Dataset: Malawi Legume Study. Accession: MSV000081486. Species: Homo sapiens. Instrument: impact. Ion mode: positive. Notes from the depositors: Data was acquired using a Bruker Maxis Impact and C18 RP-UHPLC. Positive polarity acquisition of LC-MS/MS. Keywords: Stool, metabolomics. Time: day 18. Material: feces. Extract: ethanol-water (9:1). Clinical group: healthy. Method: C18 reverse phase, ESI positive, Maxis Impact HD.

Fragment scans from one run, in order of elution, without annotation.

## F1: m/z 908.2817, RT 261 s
87.0424:22 89.0587:48 102.0654:15 117.0874:16 124.0782:21 131.0676:10 133.0833:100 134.0874:13 146.0928:15 168.1043:12 175.0920:12 177.1088:53 199.1179:18 221.1333:19 243.1438:18 265.1584:28 309.1802:13 906.0203:16

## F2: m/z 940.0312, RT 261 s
80.0543:10 87.0428:15 89.0585:79 102.0653:12 117.0884:21 131.0692:10 133.0827:100 146.0900:17 155.0999:18 166.0871:15 177.1076:62 199.1188:21 221.1332:29 243.1464:21 265.1597:25 287.1718:14 309.1821:11 940.0314:16

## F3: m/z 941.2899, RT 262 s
87.0428:23 89.0576:59 102.0651:14 117.0885:11 124.0793:14 133.0804:100 146.0877:29 161.1116:13 177.1062:72 190.1125:12 199.1166:13 221.1302:44 243.1454:19 265.1560:22 309.1790:13 938.7834:12 939.0316:16 939.7691:15

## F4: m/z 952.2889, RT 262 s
80.0536:13 87.0414:15 89.0572:79 124.0786:24 133.0818:100 175.0896:12 177.1045:84 188.0988:15 199.1206:22 221.1312:49 265.1553:18 309.1755:11 353.2041:13 949.5347:15 949.7929:13 950.3040:11 950.5438:13 950.7767:17

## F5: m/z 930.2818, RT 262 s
87.0418:13 89.0569:50 102.0666:10 117.0848:11 124.0786:11 133.0816:100 146.0903:18 155.0943:11 161.1115:10 166.0844:11 177.1060:42 219.1164:11 221.1314:25 265.1522:11 287.1679:19 309.1870:12 353.2095:15 441.2565:10

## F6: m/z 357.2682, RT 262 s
95.0842:12 124.1214:6 135.1060:10 147.1105:7 149.1265:21 159.1115:8 161.0926:6 161.1243:11 163.1389:6 165.0841:7 175.1419:10 181.1202:8 189.0607:6 201.1607:8 215.1712:22 247.1628:11 275.1951:13 357.2663:100

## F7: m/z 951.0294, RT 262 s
80.0525:15 87.0412:16 89.0573:100 102.0645:20 117.0867:18 131.0644:24 133.0814:97 168.1022:11 177.1057:54 188.1002:11 190.1159:13 199.1221:15 219.1147:13 221.1283:45 243.1403:15 265.1549:25 309.1759:11 951.0264:17

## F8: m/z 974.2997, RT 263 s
80.0535:14 87.0417:29 89.0567:100 117.0859:13 124.0782:15 133.0811:91 134.0825:13 146.0872:26 155.0947:13 177.1053:26 221.1279:45 243.1446:17 265.1574:20 971.5498:21 971.7729:14 972.0471:16 972.2867:20 972.7853:19

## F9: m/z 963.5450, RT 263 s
87.0415:23 89.0576:44 124.0789:15 133.0808:100 144.0719:15 146.0888:34 161.1100:13 177.1039:32 221.1291:25 243.1429:11 265.1526:19 309.1791:12 353.2116:11 397.2617:16 441.2530:10 960.7726:14 961.7822:14 962.0422:21

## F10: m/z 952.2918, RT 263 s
87.0414:49 89.0570:94 113.0592:29 117.0851:19 124.0749:18 133.0815:100 146.0861:18 155.0914:29 168.1005:21 177.1068:89 190.1122:18 219.1117:21 221.1263:43 243.1423:44 265.1549:23 357.2624:17 362.2126:16 950.7729:29

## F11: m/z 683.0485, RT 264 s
80.0531:19 87.0414:19 89.0575:84 102.0649:27 124.0766:32 133.0820:100 144.0725:13 146.0903:28 155.0949:19 166.0857:15 168.1016:18 177.1070:66 188.0979:17 190.1134:13 199.1189:12 210.1092:10 221.1325:26 265.1529:11

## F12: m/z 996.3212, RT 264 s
89.0583:100 117.0897:17 124.0800:14 133.0805:53 144.0747:11 146.0901:17 166.0927:11 177.1064:41 178.1153:11 188.1011:21 190.1152:17 212.1271:15 221.1308:21 455.2896:11 723.4296:11 994.3136:15 994.5602:10 996.3077:67

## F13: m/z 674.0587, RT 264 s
80.0543:19 87.0432:21 89.0585:88 102.0662:29 117.0889:12 124.0784:32 133.0833:100 146.0912:30 155.0968:21 166.0859:12 168.1034:16 177.1087:72 188.0992:12 190.1171:9 199.1200:24 221.1330:31 243.1456:12 265.1586:10

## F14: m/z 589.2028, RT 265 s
80.0539:22 87.0426:17 89.0585:71 102.0659:32 117.0888:8 124.0783:43 133.0833:100 144.0745:10 146.0908:35 155.0956:21 166.0871:9 168.1021:17 177.1082:59 188.0999:10 199.1219:15 210.1111:8 221.1335:20 243.1450:8

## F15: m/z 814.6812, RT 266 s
87.0430:22 89.0583:100 102.0663:32 124.0801:24 131.0687:11 133.0847:95 146.0908:13 155.0961:15 175.0957:11 177.1093:77 190.1185:30 199.1230:30 210.1095:12 221.1377:29 232.1227:11 243.1454:13 265.1613:28 309.1891:13

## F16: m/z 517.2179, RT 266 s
80.0553:36 89.0586:53 102.0674:44 124.0809:52 133.0873:81 142.9372:100 146.0948:36 155.0996:10 161.1197:9 168.1046:10 177.1098:41 188.1049:13 189.0419:11 190.1194:11 221.1341:19 265.1584:9 368.2734:9 517.2169:50

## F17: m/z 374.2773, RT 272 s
119.0859:4 145.1010:7 147.1160:4 159.1172:7 173.1318:4 185.1312:5 199.1469:6 211.1478:4 213.1653:6 227.1796:5 239.1793:7 245.1534:6 254.2024:7 273.1837:5 337.2538:5 355.2635:100 356.2658:27 374.2780:10

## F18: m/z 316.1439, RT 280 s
121.0921:25 149.0598:38 166.0851:11 179.0992:7 180.1024:100 181.1076:9 204.0298:9 222.0543:10 240.0559:23 241.0460:7 258.0664:26 259.0674:10 264.1685:7 286.9514:8 301.1503:30 303.1739:36 304.1777:20 316.1472:12

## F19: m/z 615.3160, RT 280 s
80.0555:5 89.0606:11 124.0810:6 133.0859:16 146.0600:6 180.0995:12 190.0833:5 202.0834:38 281.1635:6 303.1675:5 313.1515:62 314.1567:10 325.1510:37 366.1577:5 413.2324:5 490.2403:11 613.2960:6 615.3117:100

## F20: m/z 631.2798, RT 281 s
89.0645:11 124.0821:11 133.0870:30 166.0911:11 177.1142:13 188.1053:8 204.0329:10 218.0553:12 254.0735:7 329.1017:9 347.1307:57 348.1387:11 365.1392:26 377.1384:16 401.1444:13 506.1985:10 508.2149:12 631.2773:100

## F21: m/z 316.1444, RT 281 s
120.0808:7 121.0895:9 124.0777:24 125.0762:5 138.0896:9 149.0612:26 180.1006:100 181.1054:23 222.0434:14 224.0590:8 240.0546:32 242.0693:11 254.0711:5 255.1508:6 258.0658:9 272.9673:5 303.1691:31 304.1722:5

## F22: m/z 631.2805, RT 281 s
80.0550:19 89.0620:18 124.0807:13 133.0878:13 177.1129:12 240.0529:12 303.1699:15 329.1172:14 347.1290:59 359.1252:13 365.1385:49 366.1415:18 377.1420:11 401.1324:21 508.2078:28 509.2156:14 629.2743:21 631.2817:100

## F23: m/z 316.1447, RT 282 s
124.0760:20 136.1131:6 139.1105:7 149.0585:38 162.0894:6 171.0662:7 180.1001:100 204.0357:18 222.0431:22 222.1245:9 223.0534:8 240.0525:23 241.0580:9 254.0717:10 258.0653:15 301.1545:12 303.1677:28 304.1721:9

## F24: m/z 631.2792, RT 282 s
89.0616:32 133.0861:12 146.0920:10 177.1129:9 221.1350:9 240.0555:27 254.0613:9 329.1121:10 347.1263:45 365.1409:44 366.1420:14 400.1330:11 401.1366:25 506.1929:12 508.2046:14 509.2081:11 629.2726:12 631.2832:100

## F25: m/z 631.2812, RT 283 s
89.0619:22 133.0871:35 200.0668:14 204.0319:13 206.7778:13 210.1182:20 242.0778:13 256.9670:12 299.1359:18 329.1122:17 330.1237:11 347.1285:32 353.1127:12 365.1494:13 369.1383:12 377.1265:17 401.1462:13 631.2799:100

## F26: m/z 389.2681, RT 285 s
119.0877:8 126.0156:6 131.0903:10 135.1212:7 145.1017:6 173.1317:6 201.1700:8 243.0910:6 327.1326:6 329.2515:5 335.2024:6 337.0299:6 347.1201:8 353.2399:6 355.2646:12 365.1510:6 372.8763:6 389.2661:100

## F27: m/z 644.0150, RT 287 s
89.0617:18 102.0667:13 133.0859:51 146.0870:10 163.0078:10 166.0902:12 168.1065:23 177.1147:21 199.1252:17 265.1534:13 274.1834:13 380.9562:12 416.1096:11 423.9505:11 565.7405:13 622.9600:10 637.8634:12 644.0098:100

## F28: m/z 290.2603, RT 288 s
85.0295:22 88.0782:26 97.9224:19 97.9441:21 105.0378:23 123.0798:24 130.8886:27 161.1055:27 177.0279:25 179.0684:21 182.0954:26 230.2441:23 242.2531:100 243.2516:21 246.9868:18 267.8813:20 271.9147:22 288.2541:22

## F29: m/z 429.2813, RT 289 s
165.0002:7 165.1006:8 178.9318:8 203.1962:6 219.8842:7 225.1632:6 272.1060:7 276.0256:7 289.1259:6 297.1405:6 353.3977:7 366.9817:6 374.4509:8 378.4591:6 382.0084:6 382.0590:6 419.4897:7 429.2852:100

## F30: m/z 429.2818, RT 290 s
168.0018:7 172.9982:5 174.1337:5 208.0631:5 213.1661:5 221.0222:5 240.1946:6 284.2825:5 330.9519:5 336.0086:7 349.2894:5 371.9268:5 377.0944:5 381.2758:5 395.1732:5 402.9839:8 417.0664:6 429.2797:100
